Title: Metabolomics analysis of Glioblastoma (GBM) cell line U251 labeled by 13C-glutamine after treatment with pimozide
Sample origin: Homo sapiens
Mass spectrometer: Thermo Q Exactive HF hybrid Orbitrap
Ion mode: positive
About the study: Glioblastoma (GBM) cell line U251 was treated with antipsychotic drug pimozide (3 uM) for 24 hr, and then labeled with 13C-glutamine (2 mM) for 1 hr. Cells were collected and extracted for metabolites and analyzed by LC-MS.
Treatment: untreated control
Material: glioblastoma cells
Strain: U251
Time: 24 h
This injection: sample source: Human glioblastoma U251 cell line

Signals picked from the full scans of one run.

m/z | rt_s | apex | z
124.039 | 394 | 1.8e5 | -
176.055 | 394 | 7.0e5 | 1
446.053 | 394 | 4.6e5 | -
184.073 | 394 | 3.0e5 | -
198.123 | 394 | 2.8e5 | -
156.138 | 394 | 2.6e5 | -
158.044 | 394 | 1.7e5 | -
207.079 | 394 | 1.6e5 | -
246.090 | 394 | 1.1e6 | 1
228.099 | 394 | 7.5e5 | 1
142.050 | 394 | 4.5e5 | 1
499.056 | 394 | 2.6e5 | -
285.046 | 394 | 2.2e5 | -
497.059 | 394 | 2.0e5 | -
501.053 | 394 | 1.9e5 | -
391.053 | 394 | 1.7e5 | -
262.128 | 394 | 5.0e5 | -
145.097 | 394 | 3.1e5 | -
194.048 | 394 | 2.5e5 | -
134.044 | 394 | 2.0e5 | -
272.134 | 394 | 2.0e5 | -
102.066 | 394 | 1.8e5 | -
152.070 | 394 | 1.8e5 | -
216.097 | 395 | 7.6e5 | 1
170.063 | 395 | 7.1e5 | 1
147.044 | 395 | 5.5e5 | 1
155.072 | 395 | 3.4e5 | 2
60.056 | 395 | 2.9e5 | -
174.087 | 395 | 2.1e5 | -
116.081 | 395 | 5.4e5 | -
102.055 | 395 | 1.8e5 | -
99.055 | 395 | 1.0e6 | -
81.045 | 395 | 4.5e5 | -
139.098 | 395 | 2.0e5 | -
163.097 | 395 | 1.7e5 | -
123.074 | 395 | 5.9e5 | -
140.081 | 395 | 5.0e5 | -
114.077 | 395 | 2.6e5 | -
585.449 | 395 | 2.2e5 | -
408.624 | 396 | 3.1e5 | -
124.922 | 396 | 2.8e5 | -
266.752 | 396 | 2.7e5 | -
813.714 | 396 | 1.6e5 | -
626.309 | 396 | 1.5e5 | -
264.755 | 396 | 1.1e6 | -
334.692 | 396 | 9.5e5 | -
136.940 | 396 | 7.2e5 | -
771.856 | 396 | 6.5e5 | -
119.049 | 396 | 5.7e5 | -
412.620 | 396 | 4.6e5 | -
817.709 | 396 | 4.0e5 | -
792.785 | 396 | 3.6e5 | -
606.380 | 396 | 2.7e5 | 1
605.381 | 396 | 2.6e5 | -
614.845 | 396 | 2.1e5 | -
838.637 | 396 | 1.8e5 | -
338.687 | 396 | 1.1e6 | -
750.926 | 396 | 1.0e6 | 1
779.844 | 396 | 9.8e5 | -
796.780 | 396 | 8.8e5 | 1
190.823 | 396 | 7.9e5 | -
794.782 | 396 | 7.2e5 | -
410.622 | 396 | 5.9e5 | -
340.684 | 396 | 4.3e5 | -
331.924 | 396 | 3.8e5 | -
819.708 | 396 | 3.6e5 | -
379.908 | 396 | 3.5e5 | -
320.715 | 396 | 3.4e5 | -
815.712 | 396 | 3.3e5 | -
257.992 | 396 | 3.3e5 | -
593.918 | 396 | 3.2e5 | -
381.905 | 396 | 3.1e5 | 1
486.552 | 396 | 3.0e5 | -
484.555 | 396 | 2.9e5 | -
594.917 | 396 | 2.8e5 | -
595.915 | 396 | 2.8e5 | -
802.772 | 396 | 2.7e5 | -
821.704 | 396 | 2.7e5 | -
414.617 | 396 | 2.7e5 | -
604.382 | 396 | 2.6e5 | -
91.966 | 396 | 2.5e5 | -
748.929 | 396 | 2.5e5 | -
333.922 | 396 | 2.5e5 | -
753.922 | 396 | 2.4e5 | -
762.909 | 396 | 2.3e5 | -
840.633 | 396 | 2.1e5 | -
616.843 | 396 | 2.0e5 | -
488.550 | 396 | 2.0e5 | -
582.454 | 396 | 2.0e5 | -
836.639 | 396 | 1.9e5 | -
769.857 | 396 | 1.8e5 | -
339.043 | 396 | 1.8e5 | -
603.384 | 396 | 1.8e5 | -
613.846 | 396 | 1.7e5 | -
394.648 | 396 | 1.6e5 | -
400.837 | 396 | 1.6e5 | -
800.775 | 396 | 4.5e5 | -
220.036 | 396 | 2.8e5 | -
783.839 | 396 | 2.0e5 | -
592.919 | 396 | 1.9e5 | -
842.631 | 396 | 1.5e5 | -
133.059 | 396 | 7.0e5 | -
615.843 | 396 | 2.1e5 | -
781.841 | 396 | 4.0e5 | -
318.718 | 396 | 2.2e5 | -
596.913 | 396 | 2.0e5 | 1
760.911 | 397 | 5.5e5 | -
106.086 | 397 | 2.8e5 | -
246.783 | 397 | 2.5e5 | -
322.713 | 397 | 2.3e5 | -
574.986 | 397 | 1.8e5 | -
413.979 | 397 | 1.6e5 | -
170.854 | 397 | 3.3e5 | -
584.452 | 397 | 2.7e5 | -
172.851 | 397 | 2.7e5 | -
583.453 | 397 | 2.3e5 | -
572.988 | 397 | 2.0e5 | -
411.982 | 397 | 1.6e5 | -
586.449 | 397 | 1.6e5 | 1
464.984 | 397 | 1.5e5 | -
103.050 | 397 | 2.3e5 | -
244.786 | 397 | 2.0e5 | -
98.919 | 397 | 7.9e5 | -
573.986 | 397 | 1.9e5 | -
759.874 | 397 | 1.6e5 | -
739.985 | 397 | 6.9e5 | -
358.978 | 397 | 4.4e5 | -
360.976 | 397 | 3.7e5 | -
728.001 | 397 | 3.3e5 | -
356.981 | 397 | 2.0e5 | -
466.982 | 397 | 1.9e5 | -
741.982 | 397 | 1.9e5 | -
362.973 | 397 | 1.8e5 | -
740.943 | 397 | 3.1e5 | -
738.943 | 397 | 3.0e5 | -
736.946 | 397 | 2.7e5 | -
562.523 | 397 | 2.0e5 | -
563.522 | 397 | 1.8e5 | -
564.519 | 397 | 1.6e5 | 1
742.943 | 397 | 1.5e5 | -
561.525 | 397 | 1.5e5 | -
61.059 | 397 | 8.8e5 | -
61.053 | 398 | 8.9e5 | -
119.104 | 398 | 8.8e5 | -
155.080 | 398 | 4.1e5 | -
82.945 | 398 | 3.5e5 | -
656.068 | 398 | 1.5e5 | -
448.050 | 398 | 4.4e5 | -
177.043 | 398 | 3.8e5 | -
712.071 | 398 | 3.6e5 | -
721.051 | 398 | 3.5e5 | -
714.063 | 398 | 2.7e5 | -
552.060 | 398 | 2.5e5 | -
553.058 | 398 | 2.2e5 | -
710.068 | 398 | 2.1e5 | -
503.050 | 398 | 1.5e5 | -
719.055 | 398 | 1.1e6 | -
336.052 | 398 | 4.9e5 | -
499.056 | 398 | 4.3e5 | -
501.053 | 398 | 3.3e5 | -
658.064 | 398 | 2.9e5 | -
287.043 | 398 | 2.2e5 | -
497.059 | 398 | 3.2e5 | -
660.061 | 398 | 3.1e5 | -
662.058 | 398 | 2.2e5 | -
718.015 | 398 | 1.1e6 | -
338.049 | 398 | 1.1e6 | -
720.014 | 398 | 9.0e5 | -
340.046 | 398 | 8.9e5 | -
716.014 | 398 | 8.3e5 | -
446.052 | 398 | 7.0e5 | -
707.072 | 398 | 6.4e5 | 1
444.056 | 398 | 5.6e5 | 1
722.012 | 398 | 5.4e5 | -
343.004 | 398 | 3.8e5 | -
714.021 | 398 | 3.7e5 | -
342.043 | 398 | 3.5e5 | -
179.040 | 398 | 3.3e5 | -
345.001 | 398 | 3.3e5 | -
285.046 | 398 | 3.1e5 | -
391.052 | 398 | 2.7e5 | -
724.011 | 398 | 2.6e5 | -
393.049 | 398 | 2.5e5 | -
554.055 | 398 | 2.3e5 | -
442.059 | 398 | 2.2e5 | 1
607.059 | 398 | 2.1e5 | 1
605.062 | 398 | 2.0e5 | -
341.007 | 398 | 1.9e5 | -
283.049 | 398 | 1.9e5 | -
722.973 | 398 | 1.6e5 | -
82.945 | 398 | 6.3e5 | -
450.046 | 398 | 1.6e5 | -
138.906 | 399 | 1.6e5 | -
123.044 | 399 | 1.1e6 | 1
91.054 | 399 | 3.6e5 | -
95.049 | 399 | 2.6e5 | -
155.010 | 399 | 1.1e6 | -
176.055 | 399 | 1.1e6 | 1
194.048 | 399 | 1.0e6 | 1
203.052 | 399 | 7.3e5 | -
